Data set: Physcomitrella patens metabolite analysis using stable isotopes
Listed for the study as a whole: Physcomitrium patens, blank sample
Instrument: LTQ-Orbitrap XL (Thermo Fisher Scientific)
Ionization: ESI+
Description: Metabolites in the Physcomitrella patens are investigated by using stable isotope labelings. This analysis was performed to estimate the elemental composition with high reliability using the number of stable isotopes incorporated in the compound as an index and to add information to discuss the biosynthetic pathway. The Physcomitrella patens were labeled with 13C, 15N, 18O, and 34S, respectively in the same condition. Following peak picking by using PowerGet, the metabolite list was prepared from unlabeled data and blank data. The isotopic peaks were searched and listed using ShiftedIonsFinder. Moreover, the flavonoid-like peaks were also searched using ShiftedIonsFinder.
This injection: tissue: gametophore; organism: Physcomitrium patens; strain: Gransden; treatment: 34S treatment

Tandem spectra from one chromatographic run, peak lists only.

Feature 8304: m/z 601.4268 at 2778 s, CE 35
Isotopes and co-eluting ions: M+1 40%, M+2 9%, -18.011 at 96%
583.286,100
565.423,28
491.435,11
509.508,9
221.240,8
233.147,6
547.493,6
508.753,6
283.297,6
415.248,6
527.455,5
531.397,5
363.279,5
251.147,5
521.278,5
247.260,4
397.302,4
225.225,4

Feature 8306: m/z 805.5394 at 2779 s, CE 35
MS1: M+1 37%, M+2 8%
773.380,100
772.372,62
774.484,32
548.355,21
549.370,16
589.319,11
497.401,11
496.290,9
785.868,7
550.408,6
478.461,5

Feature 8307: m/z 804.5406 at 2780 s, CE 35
772.363,100
548.435,13
496.407,11
589.363,9
478.493,4

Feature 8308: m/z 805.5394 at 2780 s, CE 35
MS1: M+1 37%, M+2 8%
774.397,100
773.272,36
549.435,10
497.419,7
550.391,7
498.284,6
479.442,5
589.324,4
762.374,4

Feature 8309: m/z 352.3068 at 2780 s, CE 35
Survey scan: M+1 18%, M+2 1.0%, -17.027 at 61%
335.179,100

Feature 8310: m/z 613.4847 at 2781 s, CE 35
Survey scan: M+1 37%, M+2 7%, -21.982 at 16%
595.384,100
521.547,44
539.394,13
503.462,13
287.256,10
309.355,10
529.377,8
313.309,8
501.440,6
475.361,6
515.412,6
577.556,5
311.362,4

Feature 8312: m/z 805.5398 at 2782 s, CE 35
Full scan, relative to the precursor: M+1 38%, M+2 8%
773.427,100
772.535,71
774.375,48
497.318,22
549.309,21
771.904,16
589.139,12
479.458,11
548.434,9
566.395,8
785.652,7
787.386,7
496.237,6

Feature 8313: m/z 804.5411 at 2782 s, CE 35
772.371,100
548.510,13
478.464,9
496.406,9
589.371,7

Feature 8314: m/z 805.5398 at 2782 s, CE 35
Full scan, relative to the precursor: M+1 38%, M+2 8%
774.474,100
773.857,30
549.413,8
550.539,8
498.381,7
762.542,7
479.553,6
497.351,5

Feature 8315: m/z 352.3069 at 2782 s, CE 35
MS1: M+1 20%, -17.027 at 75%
335.195,100

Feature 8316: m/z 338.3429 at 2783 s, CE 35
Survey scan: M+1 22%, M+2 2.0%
321.258,100
240.186,7
268.299,6
282.252,5
163.136,5
135.037,4
212.185,4

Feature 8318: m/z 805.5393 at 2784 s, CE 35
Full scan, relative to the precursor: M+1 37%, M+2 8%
773.428,100
772.409,58
774.421,30
549.442,17
548.382,10
496.362,7
479.539,7
589.319,6
567.456,6
478.367,6
787.360,6
590.360,5

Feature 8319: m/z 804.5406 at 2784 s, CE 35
772.384,100
548.358,21
496.384,13
478.457,10
589.395,8

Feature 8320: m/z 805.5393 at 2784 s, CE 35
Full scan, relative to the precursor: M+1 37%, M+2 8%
774.373,100
549.448,9
773.215,8
550.459,8
497.373,6
788.491,5
590.629,5
568.380,4
498.410,4

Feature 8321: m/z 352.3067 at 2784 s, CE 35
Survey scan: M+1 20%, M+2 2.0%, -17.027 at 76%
335.203,100

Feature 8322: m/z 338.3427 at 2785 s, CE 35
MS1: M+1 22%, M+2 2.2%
321.299,100
303.338,60
198.213,6
240.286,5
149.157,4

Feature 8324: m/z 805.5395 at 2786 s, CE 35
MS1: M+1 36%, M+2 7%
773.400,100
772.471,76
774.401,35
496.481,16
549.364,14
548.419,11
787.258,11
497.286,8
771.857,6
786.189,5
589.461,4

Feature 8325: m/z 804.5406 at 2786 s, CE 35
772.519,100
771.868,23
548.319,16
496.400,13
589.350,12
478.403,5
566.244,5

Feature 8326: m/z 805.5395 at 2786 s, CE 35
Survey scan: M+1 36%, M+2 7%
774.450,100
773.469,15
550.308,9
549.407,8
498.467,6
497.342,4

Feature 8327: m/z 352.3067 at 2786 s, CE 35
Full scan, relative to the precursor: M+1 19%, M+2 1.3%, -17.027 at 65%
335.141,100

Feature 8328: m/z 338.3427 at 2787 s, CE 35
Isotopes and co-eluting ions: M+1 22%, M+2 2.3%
321.228,100
303.338,77
226.224,6
212.203,6
282.215,6
198.206,6
135.113,5
149.182,5
184.159,5
191.211,5
142.099,4
170.216,4

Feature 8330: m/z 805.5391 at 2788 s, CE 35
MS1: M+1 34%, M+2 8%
773.391,100
772.395,70
774.414,50
786.718,16
589.408,12
548.393,11
549.265,11
497.275,11
417.229,9
496.133,8
478.304,8
498.123,5
787.616,4

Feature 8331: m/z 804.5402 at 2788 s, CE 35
772.321,100
496.454,12
548.357,8
589.219,7
478.650,5

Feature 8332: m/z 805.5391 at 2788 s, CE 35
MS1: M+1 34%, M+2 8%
774.474,100
773.546,31
497.316,11
590.253,8
498.355,6
549.261,6
550.133,5

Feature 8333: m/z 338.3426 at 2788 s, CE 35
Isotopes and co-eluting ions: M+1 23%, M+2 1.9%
321.244,100
254.245,7
212.186,6
268.292,6
135.040,6
282.289,5
177.202,4

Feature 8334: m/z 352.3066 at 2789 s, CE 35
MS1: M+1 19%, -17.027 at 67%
335.192,100

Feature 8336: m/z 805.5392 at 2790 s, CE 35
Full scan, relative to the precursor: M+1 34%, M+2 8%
773.425,100
772.449,84
774.443,25
548.404,17
549.375,16
478.433,9
496.431,8
479.394,7
786.137,6
417.232,6
641.536,5
788.445,4
786.932,4
589.180,4

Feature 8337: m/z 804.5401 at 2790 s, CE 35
772.492,100
548.466,10
496.295,7
478.512,7

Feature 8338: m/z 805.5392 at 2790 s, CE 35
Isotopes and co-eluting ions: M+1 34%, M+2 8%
774.487,100
773.385,62
497.468,11
549.397,11
665.480,7
498.323,6
479.280,5
590.423,4
480.455,4
550.406,4

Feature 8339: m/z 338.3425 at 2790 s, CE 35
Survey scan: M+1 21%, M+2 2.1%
321.280,100
303.363,65
240.296,8
254.293,7
226.236,7
135.163,6
282.267,6
268.223,6
212.133,5
198.237,5
149.177,5

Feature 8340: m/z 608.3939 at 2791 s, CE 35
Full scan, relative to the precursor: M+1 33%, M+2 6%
184.026,100
590.356,5

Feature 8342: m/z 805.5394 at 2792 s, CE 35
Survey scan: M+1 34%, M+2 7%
772.430,100
773.484,95
774.502,34
497.489,14
589.667,9
785.537,9
549.398,8
478.348,8
548.318,7
786.729,6
641.583,6

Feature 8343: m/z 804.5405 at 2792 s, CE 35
772.400,100
548.331,13
496.536,9
589.491,7
478.455,6

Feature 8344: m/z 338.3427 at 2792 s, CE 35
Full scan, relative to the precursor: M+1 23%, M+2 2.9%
321.297,100
303.263,66
240.239,8
268.286,7
282.343,5
163.118,5
184.219,5

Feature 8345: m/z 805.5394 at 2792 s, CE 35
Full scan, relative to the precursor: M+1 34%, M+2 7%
774.458,100
773.360,25
550.311,9
497.447,8
549.400,7
480.357,6
498.324,6
548.327,4

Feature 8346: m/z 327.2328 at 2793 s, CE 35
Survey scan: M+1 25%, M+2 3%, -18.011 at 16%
309.223,100
291.199,28
159.083,26
187.110,24
157.172,15
253.159,13
235.166,13
175.100,13
169.082,11
281.274,10
217.217,9
227.181,9
173.081,9
271.191,9
215.079,8
249.313,8
185.090,8
199.189,8

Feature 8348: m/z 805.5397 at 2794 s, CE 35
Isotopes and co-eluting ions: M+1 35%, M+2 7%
773.413,100
772.365,92
774.446,33
549.497,15
548.544,13
497.471,11
589.434,11
787.712,9
786.404,9
496.403,9
785.327,8
479.408,8
478.299,5
418.286,5
567.533,4
679.995,4

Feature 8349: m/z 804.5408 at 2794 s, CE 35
772.409,100
548.433,18
496.129,10
478.460,7
641.535,5

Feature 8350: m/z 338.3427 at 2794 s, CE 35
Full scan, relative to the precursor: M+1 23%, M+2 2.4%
321.249,100
303.353,75
240.278,8
226.173,7
254.286,6
268.326,6
149.177,5
184.202,5
135.054,5
198.170,5
212.155,5
282.269,5
177.199,4

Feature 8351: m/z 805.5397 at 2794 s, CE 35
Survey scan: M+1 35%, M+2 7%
774.490,100
773.453,17
498.335,9
549.153,8
550.373,6
590.312,5
480.360,4
479.536,4

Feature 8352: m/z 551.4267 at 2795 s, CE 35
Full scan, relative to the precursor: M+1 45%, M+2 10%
533.448,100
429.341,31
495.404,24
411.348,19
359.401,15
457.281,14
333.183,13
439.426,11
477.328,11
209.246,11
267.161,10
397.343,10
307.327,10
277.289,10
459.332,10
283.314,9
223.203,9
211.144,9

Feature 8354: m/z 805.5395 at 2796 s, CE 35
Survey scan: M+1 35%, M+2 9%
773.432,100
772.430,61
774.373,41
548.423,14
786.338,14
496.499,13
549.416,12
589.439,8
497.364,8
771.753,8
479.289,6
785.358,6
590.518,6
478.447,5
779.091,5
567.330,5
788.665,5
769.315,5

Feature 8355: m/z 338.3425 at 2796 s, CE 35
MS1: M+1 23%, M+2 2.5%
321.258,100
303.319,72
226.278,7
254.320,6
149.151,5
198.226,5
135.112,5
184.213,4

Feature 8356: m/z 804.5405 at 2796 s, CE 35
772.481,100
548.367,29
771.775,21
478.312,14
589.479,12
496.323,11
621.508,6
661.481,6
786.523,4

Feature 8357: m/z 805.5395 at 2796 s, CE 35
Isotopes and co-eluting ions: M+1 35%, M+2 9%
774.381,100
773.425,32
590.494,14
549.438,8
550.299,8
497.324,6
788.104,6
665.380,4
589.419,4

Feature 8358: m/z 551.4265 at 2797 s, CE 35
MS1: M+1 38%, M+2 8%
533.512,100
429.341,38
411.364,33
345.313,23
532.910,22
495.526,22
359.349,19
223.260,18
397.307,17
459.295,17
283.205,16
265.160,16
175.126,15
211.146,15
453.351,14
321.322,13
277.265,13
467.388,12

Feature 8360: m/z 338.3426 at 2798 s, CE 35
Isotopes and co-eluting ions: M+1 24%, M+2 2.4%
321.274,100
303.336,72
322.334,20
240.206,9
254.234,9
268.261,6
149.163,6
226.279,6
184.125,5
135.170,5
177.147,5
198.171,5
212.242,5
111.152,4

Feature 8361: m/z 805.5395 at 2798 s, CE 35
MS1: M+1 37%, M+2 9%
773.449,100
772.562,89
549.392,19
589.500,10
497.421,10
548.311,8
496.191,7
479.378,6
478.460,5

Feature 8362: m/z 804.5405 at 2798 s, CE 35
772.494,100
771.847,30
548.252,16
496.352,11
589.559,10
478.268,8
566.227,5
663.719,4

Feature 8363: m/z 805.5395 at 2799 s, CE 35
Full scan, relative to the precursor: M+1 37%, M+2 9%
774.554,100
773.911,22
550.349,12
788.324,7
590.420,6
773.290,5
549.290,5
762.607,4

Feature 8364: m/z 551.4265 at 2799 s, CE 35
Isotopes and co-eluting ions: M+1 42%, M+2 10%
533.391,100
429.418,26
495.289,26
345.189,21
411.284,18
359.357,16
175.209,15
283.325,15
397.302,14
459.320,13
453.386,12
265.199,12
333.374,12
331.239,11
349.245,11
223.259,11
173.126,10
197.227,10

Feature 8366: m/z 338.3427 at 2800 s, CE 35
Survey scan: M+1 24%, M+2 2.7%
321.290,100
303.315,70
322.343,20
304.367,16
149.153,7
268.255,7
280.246,6
226.203,6
240.199,6
282.294,6
135.181,5

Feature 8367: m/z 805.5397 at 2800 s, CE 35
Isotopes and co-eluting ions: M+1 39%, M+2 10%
773.489,100
772.410,36
497.406,13
549.426,13
589.398,9
479.285,4

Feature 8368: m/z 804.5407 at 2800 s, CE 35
772.516,100
771.903,27
548.402,17
786.515,10
589.553,10
641.530,10
663.586,8
496.331,7
566.301,6
478.454,6
621.431,6

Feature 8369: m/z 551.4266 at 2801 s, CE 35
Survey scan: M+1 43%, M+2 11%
533.388,100
429.286,31
495.465,28
411.354,24
345.264,23
359.322,18
223.220,18
397.335,15
283.314,14
459.464,14
209.243,13
477.308,13
333.329,13
349.223,12
211.166,11
265.240,11
413.311,10
451.415,10

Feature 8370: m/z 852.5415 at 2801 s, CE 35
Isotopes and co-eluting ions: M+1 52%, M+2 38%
820.368,100
548.252,12
544.205,5
526.523,5
793.539,5
833.384,4
792.653,4

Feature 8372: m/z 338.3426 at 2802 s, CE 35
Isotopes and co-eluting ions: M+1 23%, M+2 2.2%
321.218,100
303.301,73
322.387,25
254.282,9
268.297,7
240.238,7
212.217,6
198.171,6
177.193,5
135.176,5
280.341,5
191.175,4
109.055,4

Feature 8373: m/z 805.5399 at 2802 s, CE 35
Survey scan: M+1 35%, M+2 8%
773.415,100
772.402,61
549.413,16
589.364,8
548.278,7
479.466,4
496.362,4

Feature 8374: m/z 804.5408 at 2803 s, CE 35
772.505,100
548.509,14
478.307,8
771.611,7
496.325,7
589.495,6
640.971,4

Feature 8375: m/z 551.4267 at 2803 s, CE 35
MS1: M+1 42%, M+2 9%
533.364,100
429.317,32
495.314,28
345.334,21
411.465,20
459.453,14
397.271,14
197.099,13
175.106,12
283.323,12
265.225,12
451.280,11
477.292,10
209.188,10
333.341,10
337.259,10
263.248,10
239.132,10

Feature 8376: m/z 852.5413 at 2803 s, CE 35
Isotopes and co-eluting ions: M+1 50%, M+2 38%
820.368,100
548.205,11
526.437,9
544.328,8
834.202,7
710.107,7
792.464,7
637.469,4
711.408,4

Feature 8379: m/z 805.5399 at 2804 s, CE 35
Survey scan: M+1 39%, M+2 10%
773.430,100
772.589,80
549.250,17
589.429,14
497.314,10
496.553,8
787.617,7
786.584,6
548.335,5
479.398,4

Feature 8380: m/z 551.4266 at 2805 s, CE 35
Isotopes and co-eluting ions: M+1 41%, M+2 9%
533.388,100
429.256,36
495.435,31
345.278,25
411.405,25
175.193,22
333.197,17
359.305,16
459.309,16
283.298,16
265.332,15
453.398,14
223.123,14
397.282,12
267.166,12
209.248,12
211.127,12
279.301,11

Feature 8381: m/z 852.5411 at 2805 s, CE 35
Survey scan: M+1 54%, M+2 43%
820.436,100
548.384,14
544.337,10
833.486,6
526.461,6
566.157,5
793.598,4
637.200,4

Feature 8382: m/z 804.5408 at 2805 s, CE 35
772.539,100
548.275,25
771.935,21
496.282,14
478.311,6
786.319,5
662.579,4

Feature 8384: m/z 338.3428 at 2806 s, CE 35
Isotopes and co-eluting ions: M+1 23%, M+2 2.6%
321.296,100
303.324,63
322.345,20
254.214,8
135.167,7
149.194,6
212.212,6
163.154,5
226.286,5
282.221,5
184.155,4
191.239,4
111.041,4

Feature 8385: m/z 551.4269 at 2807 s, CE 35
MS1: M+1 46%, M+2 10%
533.342,100
429.340,33
495.424,30
411.294,21
345.361,21
359.237,17
459.219,13
209.115,13
283.284,13
397.462,13
175.139,12
211.165,11
223.207,11
197.113,10
319.265,10
235.205,10
321.338,9
337.261,9

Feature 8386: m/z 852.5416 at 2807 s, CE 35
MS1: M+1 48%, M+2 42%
820.394,100
548.259,13
819.770,12
544.332,11
637.230,8
526.441,6
793.443,5
709.730,5

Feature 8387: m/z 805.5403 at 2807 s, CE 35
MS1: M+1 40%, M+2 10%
773.483,100
772.342,39
549.274,10
548.294,7
589.332,5
478.314,5
497.471,5
479.515,4

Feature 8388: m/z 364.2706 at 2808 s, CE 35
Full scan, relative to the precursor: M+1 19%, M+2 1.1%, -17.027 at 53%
346.992,100

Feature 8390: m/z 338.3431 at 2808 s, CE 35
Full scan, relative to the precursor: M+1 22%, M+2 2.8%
321.250,100
303.344,72
322.334,22
240.215,8
149.113,7
254.295,7
268.186,7
226.225,7
177.140,6
163.153,6
198.197,5
212.175,5
135.055,5
205.163,5

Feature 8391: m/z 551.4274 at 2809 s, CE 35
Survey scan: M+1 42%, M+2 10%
533.416,100
429.301,32
495.445,24
411.343,22
345.275,21
397.398,21
459.313,17
359.254,16
265.294,16
223.266,15
283.351,12
349.299,11
209.235,11
451.333,11
307.273,10
267.312,10
333.322,10
197.197,10

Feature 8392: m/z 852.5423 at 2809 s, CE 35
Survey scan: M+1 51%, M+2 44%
820.386,100
548.374,17
526.454,17
544.363,13
833.426,6
792.413,4
709.444,4
637.251,4

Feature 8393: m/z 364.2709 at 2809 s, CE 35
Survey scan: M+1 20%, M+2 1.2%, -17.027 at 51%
347.012,100
